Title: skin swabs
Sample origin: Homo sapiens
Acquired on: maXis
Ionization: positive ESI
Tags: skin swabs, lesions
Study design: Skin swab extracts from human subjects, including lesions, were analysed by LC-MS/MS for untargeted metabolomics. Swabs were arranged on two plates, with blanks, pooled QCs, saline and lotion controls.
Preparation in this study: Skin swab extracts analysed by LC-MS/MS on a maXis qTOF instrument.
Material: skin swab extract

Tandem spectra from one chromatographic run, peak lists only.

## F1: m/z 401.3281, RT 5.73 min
{107.083   12; 116.068   11; 124.148   4; 149.090   15; 177.129   14; 187.111   4; 187.136   2; 221.153   10; 226.214   11; 250.211   12; 254.169   11; 259.857   8; 261.183   16; 269.224   7; 275.185   9; 282.277   100; 283.286   23; 284.290   10; 284.314   11; 313.200   13; 317.215   8; 319.292   13; 325.204   5; 355.144   8; 357.225   14; 358.159   10; 383.246   13; 384.262   8; 389.131   7; 399.185   8}

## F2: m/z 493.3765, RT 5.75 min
{101.058   25; 131.066   28; 139.036   21; 146.077   22; 147.080   21; 168.119   21; 179.071   25; 195.093   24; 209.067   31; 212.238   57; 219.160   28; 221.138   23; 239.137   22; 251.071   23; 252.006   21; 252.228   41; 255.239   98; 257.248   23; 278.208   23; 284.209   25; 303.146   21; 323.131   25; 408.135   22; 409.326   21; 410.707   28; 428.138   37; 436.177   23; 445.158   26; 450.155   25; 450.377   100; 451.383   77; 453.148   27; 472.136   27; 473.331   23; 474.336   22; 491.246   23}

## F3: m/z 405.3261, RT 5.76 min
{133.085   12; 137.099   9; 179.014   8; 187.108   9; 212.241   29; 213.238   5; 221.116   7; 237.092   7; 255.241   22; 256.224   10; 256.246   10; 258.254   8; 272.187   12; 283.138   14; 285.145   28; 286.166   13; 303.154   43; 304.178   11; 309.094   6; 317.188   8; 321.172   9; 324.149   8; 325.183   6; 326.173   6; 335.233   6; 344.188   9; 362.325   100; 363.323   8; 365.101   9; 365.835   9; 368.192   6; 383.742   6; 384.118   6; 386.107   7; 403.280   10; 403.781   10}

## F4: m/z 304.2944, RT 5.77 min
{91.055   8; 123.117   1; 137.132   1; 160.115   1; 179.106   1; 183.113   1; 189.160   1; 193.119   2; 194.126   1; 201.162   2; 202.171   1; 205.122   1; 212.236   14; 213.240   1; 247.165   1; 257.222   3; 258.230   2; 267.258   1; 285.187   1; 285.223   1; 287.197   1; 302.227   1; 304.298   100}

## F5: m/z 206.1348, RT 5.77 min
{76.073   1; 76.104   3; 102.053   4; 103.069   1; 124.076   3; 128.948   2; 152.110   2; 170.116   9; 171.120   2; 188.127   17; 206.138   100}

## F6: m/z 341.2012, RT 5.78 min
{88.077   19; 98.989   12; 101.068   14; 143.009   35; 143.863   8; 183.115   10; 208.117   8; 249.221   18; 255.158   13; 268.181   11; 287.236   17; 297.189   23; 297.220   10; 300.165   12; 303.191   15; 305.238   10; 318.005   13; 319.653   23; 324.208   10; 339.189   100; 339.267   12}

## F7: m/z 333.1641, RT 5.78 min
{90.059   5; 90.075   2; 123.125   11; 149.091   10; 151.140   13; 156.087   11; 165.092   11; 177.124   11; 191.075   8; 197.152   13; 240.249   13; 243.210   9; 253.212   100; 253.821   3; 254.213   34; 256.069   6; 269.186   7; 271.171   9; 271.198   16; 272.203   8; 273.176   3; 286.178   12; 287.201   16; 288.205   7; 289.190   13; 289.210   10; 294.208   7; 294.239   11; 295.248   7; 297.176   16; 299.199   11; 300.197   10; 315.194   24; 318.220   13; 331.182   11}

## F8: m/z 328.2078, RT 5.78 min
{104.073   21; 131.111   30; 167.085   15; 169.086   19; 194.113   15; 215.104   21; 219.220   25; 246.134   8; 247.825   5; 248.253   100; 252.995   5; 257.218   19; 267.292   25; 289.182   23; 295.221   19; 299.157   20; 311.161   14; 326.241   22}

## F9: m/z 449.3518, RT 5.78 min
{175.019   26; 179.053   28; 189.038   36; 218.029   26; 227.171   25; 256.248   26; 257.106   21; 283.106   42; 285.147   31; 292.212   35; 297.187   22; 303.161   100; 331.257   25; 337.171   27; 344.237   26; 351.154   22; 365.104   45; 367.105   47; 368.154   25; 381.273   29; 383.123   38; 385.091   27; 385.123   34; 387.168   40; 395.286   23; 399.090   26; 404.112   25; 406.131   79; 406.346   29; 407.107   26; 407.175   22; 408.143   37; 410.154   27; 424.158   23; 431.309   27; 446.355   32}

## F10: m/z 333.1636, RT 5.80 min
{109.101   14; 121.100   11; 149.093   13; 172.063   9; 173.127   20; 177.096   9; 177.160   15; 191.039   15; 197.134   11; 211.098   11; 213.122   27; 228.120   18; 241.190   13; 243.199   14; 253.213   100; 254.214   14; 255.150   19; 258.126   14; 270.235   9; 271.203   36; 272.163   12; 274.186   13; 287.192   11; 289.213   9; 293.071   9; 293.205   12; 294.236   20; 297.183   11; 299.203   26; 300.199   15; 308.218   15; 315.200   30; 315.323   19; 317.210   12; 331.213   15; 331.237   12}

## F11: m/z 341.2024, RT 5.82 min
{98.988   3; 179.130   4; 180.071   3; 206.136   2; 255.222   3; 301.210   2; 305.096   1; 305.236   2; 323.185   1; 339.100   2; 339.192   4; 339.227   4; 339.297   2; 341.206   100}

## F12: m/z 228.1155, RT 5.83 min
{113.967   72; 176.596   18; 186.564   100}

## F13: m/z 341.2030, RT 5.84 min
{98.983   1; 133.098   1; 143.009   2; 203.178   1; 243.081   1; 254.191   1; 274.075   1; 282.177   1; 297.966   1; 306.251   1; 325.216   1; 326.278   1; 328.964   1; 338.012   1; 339.153   1; 341.208   100}

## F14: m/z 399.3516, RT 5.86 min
{80.946   10; 101.057   12; 163.080   14; 175.113   10; 177.108   10; 185.045   12; 238.221   10; 239.271   15; 284.167   8; 296.294   100; 297.295   13; 298.732   3; 308.080   11; 336.231   7; 336.318   5; 341.209   47; 342.204   18; 354.254   12; 357.121   5; 359.132   6; 361.207   7; 363.187   13; 365.256   8; 372.157   7; 377.132   15; 377.159   12; 379.313   8; 381.014   4; 382.244   10}

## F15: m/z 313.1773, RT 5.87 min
{91.045   57; 105.069   31; 131.070   57; 145.099   50; 149.061   69; 151.019   36; 160.138   50; 171.010   70; 185.023   58; 185.049   47; 199.040   69; 201.091   33; 203.001   62; 209.091   35; 213.123   61; 221.078   39; 223.078   50; 224.100   65; 231.211   40; 256.099   41; 264.046   54; 265.153   31; 268.265   72; 276.177   34; 277.198   33; 287.196   100; 289.148   28; 294.241   44; 295.240   37; 297.180   92; 311.137   30; 311.176   55; 311.193   55}

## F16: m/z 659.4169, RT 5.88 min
{89.059   7; 101.068   6; 133.083   6; 135.114   4; 173.098   6; 177.111   7; 243.145   4; 270.241   5; 273.182   4; 318.208   7; 319.221   15; 320.170   4; 323.197   27; 324.200   8; 339.187   12; 339.238   5; 341.204   100; 342.210   37; 343.137   5; 343.226   6; 349.185   4; 354.256   5; 364.224   5; 382.232   6; 425.667   7; 446.358   8; 466.386   4; 512.602   4; 527.347   5; 535.323   4; 560.413   6; 611.784   5; 614.358   6; 650.892   6; 657.415   8; 659.424   14}

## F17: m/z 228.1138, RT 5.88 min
{112.989   78; 129.040   67; 145.927   66; 169.977   44; 174.093   92; 186.016   56; 186.092   79; 186.953   60; 204.970   69; 207.046   58; 214.100   100}

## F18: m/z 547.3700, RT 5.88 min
{115.076   9; 129.088   9; 133.085   8; 147.115   12; 159.117   10; 160.110   8; 166.091   7; 175.103   8; 177.112   28; 221.131   7; 228.117   73; 228.181   6; 229.122   14; 232.127   7; 235.163   15; 258.151   7; 259.080   7; 266.170   10; 275.189   8; 276.153   13; 320.180   11; 323.197   7; 341.202   8; 344.232   7; 355.260   7; 393.216   9; 466.223   6; 466.786   8; 482.264   8; 490.309   7; 503.313   11; 529.298   7; 530.224   7; 544.639   7; 545.333   6; 547.378   100}

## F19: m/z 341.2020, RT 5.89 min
{139.988   7; 143.008   10; 144.012   10; 147.094   7; 149.130   9; 159.126   9; 173.129   10; 174.109   2; 175.099   5; 179.123   3; 187.149   8; 222.193   6; 233.066   6; 237.176   11; 240.235   6; 253.140   6; 258.226   11; 277.209   12; 277.852   4; 278.216   5; 289.243   9; 301.202   9; 301.231   7; 303.230   7; 303.243   7; 319.148   2; 319.654   9; 321.235   16; 322.263   7; 323.090   6; 323.196   51; 324.197   9; 324.222   7; 325.221   11; 339.222   6; 341.205   100}

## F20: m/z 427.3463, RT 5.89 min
{95.088   3; 119.086   2; 120.064   2; 133.086   3; 161.119   1; 163.108   3; 171.095   2; 181.103   2; 189.164   2; 196.172   3; 218.196   2; 221.134   2; 251.173   1; 256.221   1; 263.144   2; 269.222   1; 283.194   2; 284.212   1; 308.292   100; 309.298   19; 310.303   6; 311.314   1; 342.213   3; 349.285   1; 352.322   1; 373.184   1; 391.337   1; 402.194   3; 409.338   1; 410.293   1; 410.352   2; 412.302   1; 425.216   2; 425.252   2; 425.349   1; 427.350   58}

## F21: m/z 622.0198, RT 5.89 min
{89.077   3; 101.064   4; 147.103   9; 160.045   4; 161.130   6; 168.066   6; 173.125   5; 182.122   5; 183.098   5; 205.143   5; 226.086   5; 227.932   4; 235.154   4; 257.179   4; 287.942   5; 288.944   5; 299.214   4; 317.208   5; 321.239   8; 351.958   4; 376.953   5; 393.972   7; 460.737   4; 465.240   4; 540.017   6; 561.426   6; 569.267   4; 595.348   4; 599.273   4; 600.260   4; 618.386   7; 618.425   10; 619.307   4; 619.434   21; 620.418   6; 622.027   100}

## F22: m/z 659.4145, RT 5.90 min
{118.082   7; 131.074   7; 133.085   16; 166.090   7; 177.119   6; 221.126   6; 228.206   6; 270.240   14; 272.835   7; 302.209   15; 303.214   7; 304.233   21; 323.199   36; 325.255   7; 338.223   10; 339.192   15; 340.193   6; 341.158   8; 341.208   100; 342.210   24; 343.217   7; 364.225   10; 382.232   9; 459.290   7; 509.828   8; 560.416   10; 561.402   7; 563.398   7; 578.680   7; 613.355   7; 638.481   7; 640.464   17; 656.373   13; 657.366   10; 657.897   9; 659.419   32}

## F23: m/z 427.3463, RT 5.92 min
{110.095   4; 161.129   8; 163.154   6; 180.143   5; 198.071   5; 201.163   4; 219.129   4; 240.232   6; 249.809   4; 252.239   7; 256.110   5; 261.144   5; 276.180   6; 279.180   5; 301.221   4; 304.193   7; 308.297   85; 309.296   15; 319.214   5; 325.122   4; 328.221   4; 336.212   3; 343.163   10; 345.240   4; 348.727   8; 362.163   5; 365.308   3; 366.164   6; 371.162   7; 379.186   4; 403.195   4; 412.350   3; 418.155   6; 424.226   4; 425.204   4; 427.351   100}

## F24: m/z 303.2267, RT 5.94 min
{95.089   3; 105.055   25; 113.059   22; 123.113   19; 135.112   5; 139.148   14; 149.132   19; 172.123   26; 173.133   18; 179.105   33; 193.120   43; 200.150   6; 203.183   19; 207.127   23; 213.125   20; 213.155   11; 217.995   29; 220.139   6; 221.152   20; 226.159   25; 227.176   25; 239.206   12; 240.230   58; 240.813   6; 241.237   39; 256.212   24; 257.225   94; 259.248   27; 262.107   13; 275.266   33; 283.197   18; 285.237   15; 287.223   16; 301.206   40; 303.228   100}

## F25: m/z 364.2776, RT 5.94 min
{133.089   2; 138.134   4; 149.097   3; 161.128   4; 163.143   4; 171.114   3; 175.109   3; 191.143   7; 195.099   2; 195.120   2; 205.123   3; 211.144   3; 217.125   3; 218.121   2; 230.165   4; 250.149   3; 255.206   8; 256.212   4; 273.222   4; 277.031   2; 277.195   3; 291.135   3; 301.130   2; 303.205   3; 316.218   3; 319.224   100; 319.300   4; 320.227   29; 323.177   7; 324.688   2; 325.223   3; 337.218   3; 344.266   2; 355.250   3; 362.276   2; 364.281   10}

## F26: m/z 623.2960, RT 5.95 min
{133.084   2; 240.233   5; 241.234   4; 256.219   1; 273.222   2; 274.220   1; 274.929   1; 302.268   4; 303.270   2; 304.689   1; 305.248   2; 307.183   1; 312.155   1; 319.227   8; 320.236   2; 340.252   1; 351.957   2; 393.160   1; 393.965   1; 415.972   2; 416.330   1; 443.257   1; 455.988   2; 475.991   1; 478.003   2; 493.990   1; 506.300   1; 540.004   2; 609.672   1; 610.445   3; 616.334   1; 621.303   1; 621.417   100; 623.297   5}

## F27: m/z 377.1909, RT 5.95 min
{89.062   4; 109.098   3; 113.061   4; 135.071   4; 141.161   2; 177.108   5; 185.186   7; 191.139   4; 215.150   4; 239.142   4; 255.211   8; 256.213   4; 261.219   2; 273.218   5; 274.235   4; 297.237   69; 298.245   12; 301.212   3; 319.122   2; 319.225   100; 320.190   3; 320.235   7; 333.714   3; 335.272   3; 337.734   3; 338.204   10; 341.097   2; 347.202   7; 347.704   5; 357.160   3; 358.710   4; 359.210   3; 359.266   2; 375.186   3; 375.293   2; 377.189   7}

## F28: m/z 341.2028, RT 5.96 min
{109.117   1; 141.124   1; 243.205   1; 255.205   1; 279.227   1; 319.208   1; 341.207   100}

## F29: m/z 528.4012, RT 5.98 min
{85.068   8; 87.049   9; 94.072   9; 112.011   6; 133.084   45; 145.121   7; 160.993   8; 161.115   13; 177.111   14; 199.094   6; 201.159   6; 212.239   7; 229.142   6; 229.214   6; 235.155   7; 240.231   12; 241.236   24; 242.235   6; 253.033   6; 263.161   7; 273.239   7; 289.181   7; 315.201   6; 319.176   6; 319.227   8; 343.221   6; 355.697   7; 389.247   6; 399.180   7; 491.315   7; 511.382   87; 511.429   12; 512.385   15; 525.408   12; 526.414   8; 528.407   100}

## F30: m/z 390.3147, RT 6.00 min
{212.235   4; 213.240   1; 240.230   100; 241.234   15; 242.241   1; 362.322   4; 363.324   2; 390.320   57}

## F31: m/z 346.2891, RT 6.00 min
{212.236   6; 240.230   100; 241.234   14; 242.235   1; 318.298   9; 319.299   1; 346.293   39}

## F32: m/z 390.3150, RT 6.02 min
{212.236   6; 240.231   100; 241.235   16; 242.237   1; 254.246   1; 346.294   1; 362.326   5; 390.319   47}

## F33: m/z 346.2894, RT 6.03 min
{83.084   1; 97.100   1; 109.063   1; 111.082   2; 187.114   2; 207.105   2; 212.237   9; 213.241   2; 235.139   2; 240.230   100; 241.234   19; 241.270   2; 242.238   1; 254.247   9; 255.245   3; 284.258   1; 287.091   2; 305.206   1; 305.256   1; 318.300   10; 319.299   1; 327.229   2; 329.166   1; 346.294   52}

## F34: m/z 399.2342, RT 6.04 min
{89.060   5; 107.073   1; 133.085   8; 151.096   33; 152.098   2; 257.245   4; 319.283   100; 320.285   14; 321.293   2}

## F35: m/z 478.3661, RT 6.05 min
{195.134   1; 212.235   2; 213.238   1; 225.149   2; 240.231   100; 240.278   1; 241.235   16; 242.237   2; 243.163   2; 256.266   1; 287.188   2; 313.203   1; 319.284   1; 336.314   1; 341.265   12; 342.275   1; 357.233   2; 375.239   2; 399.316   2; 421.223   4; 422.219   2; 434.344   9; 435.351   2; 437.187   18; 438.189   2; 450.381   4; 476.354   1; 478.372   81}

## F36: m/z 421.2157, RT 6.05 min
{341.265   100; 342.268   24; 343.265   2}

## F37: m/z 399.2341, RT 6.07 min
{85.099   1; 89.059   8; 107.069   2; 113.136   1; 115.960   1; 124.989   1; 133.086   10; 151.096   38; 152.099   7; 153.097   1; 213.219   1; 231.054   1; 254.253   1; 257.243   2; 319.283   100; 319.336   1; 320.287   20; 321.287   2}

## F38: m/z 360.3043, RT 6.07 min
{212.238   2; 254.246   100; 255.251   18; 318.300   3; 360.309   27}

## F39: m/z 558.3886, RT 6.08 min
{88.083   1; 89.059   1; 131.106   1; 133.083   1; 147.098   1; 175.098   1; 177.110   2; 178.110   1; 227.197   1; 228.126   1; 235.151   1; 254.244   1; 255.250   1; 262.110   1; 277.208   1; 280.103   1; 293.207   1; 305.156   10; 306.162   1; 309.190   1; 366.276   1; 395.220   1; 404.272   1; 415.215   1; 421.268   1; 430.233   1; 476.170   1; 477.298   1; 499.791   1; 538.411   1; 540.420   1; 551.307   1; 558.395   100}

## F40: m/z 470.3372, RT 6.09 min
{107.082   13; 119.086   12; 133.089   16; 159.120   13; 161.130   10; 171.114   10; 173.126   9; 175.149   18; 177.111   9; 187.143   21; 189.163   36; 191.177   17; 201.163   51; 203.180   15; 207.175   25; 215.178   17; 217.104   50; 217.158   11; 219.173   100; 229.205   9; 231.179   13; 233.190   15; 235.169   14; 237.184   22; 247.167   49; 248.171   14; 261.184   16; 327.231   35; 389.317   14; 407.333   23; 420.234   8; 425.333   10; 435.324   45; 436.331   13; 453.335   60; 454.336   23}
